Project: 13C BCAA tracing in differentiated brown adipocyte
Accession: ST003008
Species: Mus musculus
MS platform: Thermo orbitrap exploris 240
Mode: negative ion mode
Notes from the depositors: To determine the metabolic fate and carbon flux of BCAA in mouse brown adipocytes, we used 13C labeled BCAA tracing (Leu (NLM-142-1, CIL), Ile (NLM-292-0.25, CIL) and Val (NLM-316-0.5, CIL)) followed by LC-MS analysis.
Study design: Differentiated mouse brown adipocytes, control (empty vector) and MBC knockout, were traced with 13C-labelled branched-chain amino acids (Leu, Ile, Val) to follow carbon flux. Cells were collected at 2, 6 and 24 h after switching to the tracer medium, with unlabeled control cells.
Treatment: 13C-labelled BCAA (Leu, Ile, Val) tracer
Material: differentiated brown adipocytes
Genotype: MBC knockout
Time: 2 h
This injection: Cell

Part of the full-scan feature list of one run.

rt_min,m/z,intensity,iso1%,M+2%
7.09,85.0294,9.3e4,-,-
7.09,331.0444,7.4e4,-,-
7.09,221.0122,6.6e4,-,-
7.09,100.9880,6.4e4,-,-
7.09,303.9974,6.4e4,-,-
7.09,447.0349,6.2e4,-,-
7.10,266.0881,3.2e5,-,-
7.10,191.0197,2.5e5,-,-
7.10,162.9824,2.4e5,-,-
7.10,177.0405,2.4e5,-,-
7.10,99.0087,2.2e5,-,-
7.10,114.0197,2.2e5,-,-
7.10,166.9837,2.1e5,-,-
7.10,282.0335,2.0e5,-,-
7.10,163.0248,1.8e5,-,-
7.10,158.0094,1.7e5,-,-
7.10,165.0404,1.7e5,-,-
7.10,365.0893,1.6e5,-,-
7.10,324.0508,1.4e5,-,-
7.10,401.1297,1.4e5,-,-
7.10,377.0850,1.3e5,-,-
7.10,199.0013,1.1e5,-,-
7.10,324.0938,1.0e5,-,-
7.10,333.1306,8.6e4,-,-
7.10,184.9379,8.5e4,-,-
7.10,240.0362,8.2e4,-,-
7.10,190.9486,7.9e4,-,-
7.10,184.0284,7.6e4,-,-
7.10,227.0051,7.5e4,-,-
7.10,175.0612,7.4e4,-,-
7.10,168.9893,6.2e4,-,-
7.12,216.0527,6.7e5,-,-
7.12,231.0622,5.5e5,-,-
7.12,784.1501,2.8e5,-,-
7.12,269.0880,2.0e5,-,-
7.12,258.9824,1.3e5,-,-
7.12,380.0588,1.3e5,-,-
7.12,260.9803,1.2e5,-,-
7.13,383.0833,9.2e5,-,-
7.13,136.9646,4.9e5,-,-
7.13,250.0310,3.7e5,16,-
7.13,278.9815,3.2e5,-,-
7.13,326.1096,2.7e5,-,-
7.13,416.1408,2.6e5,-,-
7.13,179.0382,1.8e5,-,-
7.13,217.0466,1.8e5,-,-
7.13,361.0067,1.8e5,-,-
7.13,488.1622,1.0e5,-,-
7.13,266.0050,8.2e4,-,-
7.15,337.0632,8.8e5,-,-
7.15,261.0729,7.2e5,-,-
7.15,168.0278,5.6e5,12,-
7.15,339.0691,4.4e5,-,-
7.15,228.0490,4.0e5,-,-
7.15,103.0594,3.5e5,-,-
7.15,181.9860,3.1e5,-,-
7.15,163.0026,3.1e5,-,-
7.15,245.9712,2.8e5,-,-
7.15,359.0442,2.2e5,-,-
7.15,150.0593,2.1e5,-,-
7.15,293.0992,1.9e5,-,-
7.15,336.0510,1.8e5,-,-
7.15,331.0551,1.4e5,-,-
7.15,361.0510,1.4e5,-,-
7.15,353.0363,1.4e5,-,-
7.15,147.0431,9.5e4,-,-
7.15,150.0573,6.4e4,-,-
7.16,194.9059,4.9e5,-,-
7.16,451.1139,2.4e5,-,-
7.16,331.0720,1.4e5,-,-
7.16,183.9707,1.4e5,-,-
7.16,98.0247,1.2e5,-,-
7.16,290.1271,1.1e5,-,-
7.16,270.0732,1.0e5,-,-
7.16,442.0326,9.4e4,-,-
7.16,286.0505,7.8e4,-,-
7.16,201.9813,7.7e4,-,-
7.16,260.0710,7.0e4,-,-
7.16,307.1147,6.9e4,-,-
7.17,497.0935,5.8e5,24,27
7.17,367.0561,5.5e5,-,-
7.17,475.1116,5.1e5,25,27
7.17,305.0451,3.2e5,11,-
7.17,321.0876,1.9e5,-,-
7.17,519.0755,1.9e5,-,-
7.17,272.0890,1.4e5,-,-
7.17,114.9363,1.2e5,-,-
7.17,320.0559,1.0e5,-,-
7.17,195.9059,7.3e4,-,-
7.17,513.0680,7.2e4,-,-
7.17,292.1339,7.1e4,-,-
7.17,229.0119,6.7e4,-,-
7.17,243.0623,6.3e4,-,-
7.19,613.1606,9.3e5,26,6
7.19,236.9880,8.0e5,-,-
7.19,207.0510,4.1e5,-,-
7.19,657.1247,3.9e5,26,7
7.19,679.1064,2.0e5,-,-
7.19,307.0750,1.8e5,-,-
7.19,160.0251,1.8e5,-,-
7.19,136.0239,1.7e5,-,-
7.19,664.1176,1.7e5,-,-
7.19,344.0318,1.3e5,-,-
7.19,406.0015,1.3e5,-,-
7.19,258.0732,1.2e5,-,-
7.19,278.0005,9.8e4,-,-
7.19,391.0537,8.3e4,-,-
7.19,125.9004,7.3e4,-,-
7.20,132.0298,3.0e5,-,-
7.20,350.0399,2.7e5,-,-
7.20,410.0613,2.3e5,-,-
7.20,71.0138,1.9e5,-,-
7.20,432.0432,1.6e5,-,-
7.20,233.0475,9.5e4,-,-
7.20,404.0442,7.1e4,-,-
7.21,217.9918,2.4e5,-,-
7.21,241.0119,1.6e5,-,-
7.23,289.0179,3.0e5,13,-
7.23,483.0778,2.7e5,20,8
7.23,461.0959,2.4e5,14,-
7.23,570.0761,2.0e5,-,-
7.23,462.0801,1.2e5,-,-
7.23,301.0656,1.1e5,-,-
7.23,484.0618,7.6e4,-,-
7.23,215.0174,6.8e4,-,-
7.24,288.0339,7.1e5,12,8
7.24,235.9916,3.7e5,5,25
7.24,274.0254,3.5e5,-,-
7.24,308.9922,3.5e5,10,-
7.24,442.0691,3.5e5,21,10
7.24,313.9691,2.1e5,-,-
7.24,438.0822,1.7e5,24,-
7.24,443.0529,1.5e5,-,-
7.24,232.9396,1.5e5,-,-
7.24,331.9480,1.3e5,-,-
7.24,279.0350,1.2e5,-,-
7.24,327.0019,1.1e5,-,-
7.24,310.0158,1.1e5,-,-
7.24,331.9977,7.7e4,-,-
7.24,331.0438,7.5e4,-,-
7.24,465.0350,6.9e4,-,-
7.24,325.0057,6.8e4,-,-
7.26,112.9856,8.9e5,-,-
7.26,309.0318,4.8e5,13,-
7.26,331.0137,2.4e5,13,-
7.26,154.0122,2.4e5,7,-
7.26,619.0702,1.6e5,27,-
7.26,464.0509,1.5e5,23,-
7.26,303.0237,9.9e4,-,-
7.26,229.9983,7.9e4,-,-
7.26,641.0527,7.9e4,-,-
7.26,486.0329,7.1e4,-,-
7.27,214.0333,3.4e5,13,-
7.27,316.0610,1.2e5,-,-
7.27,251.9893,1.1e5,-,-
7.27,312.0016,7.1e4,-,-
7.27,413.0164,6.9e4,-,-
7.28,236.0153,5.8e5,10,4
7.28,101.0244,5.3e5,-,-
7.28,133.0333,4.4e5,14,23
7.28,119.0350,4.3e5,-,-
7.28,217.0078,4.2e5,9,-
7.28,121.0885,3.2e5,-,-
7.28,318.0185,2.0e5,10,-
7.28,203.0310,1.2e5,-,-
7.28,247.9711,8.3e4,-,-
7.28,305.9956,7.8e4,-,-
7.30,254.9912,7.5e4,-,-
7.30,133.0200,6.9e4,-,-
7.30,400.0211,6.3e4,-,-
7.32,273.0382,9.1e5,-,-
7.32,412.0682,3.7e5,-,-
7.32,486.0432,1.6e5,-,-
7.32,355.0407,8.9e4,-,-
7.32,825.1447,8.5e4,-,-
7.32,412.5700,8.4e4,-,-
7.34,172.9579,4.9e5,-,-
7.34,305.0233,1.1e5,-,-
7.35,116.9286,2.4e5,-,-
7.35,146.9659,1.9e5,-,-
7.37,299.0063,1.0e5,-,-
7.37,563.0322,8.1e4,-,-
7.37,408.0149,7.3e4,-,-
7.38,272.0542,2.5e5,-,-
7.38,386.0330,2.2e5,-,-
7.38,198.0173,1.4e5,-,-
7.38,246.9812,1.3e5,-,-
7.38,226.9963,9.1e4,-,-
7.38,294.0362,6.6e4,-,-
7.41,542.0809,2.3e5,13,-
7.41,263.0126,9.0e4,-,-
7.41,564.0629,6.7e4,-,-
7.41,237.0616,6.6e4,-,-
7.41,381.0090,6.2e4,-,-
7.42,146.9660,2.3e5,-,-
7.42,223.0200,2.1e5,-,-
7.42,328.9845,6.6e4,-,-
7.44,534.0972,2.5e5,-,-
7.44,99.0064,2.3e5,-,-
7.44,181.0094,9.5e4,-,-
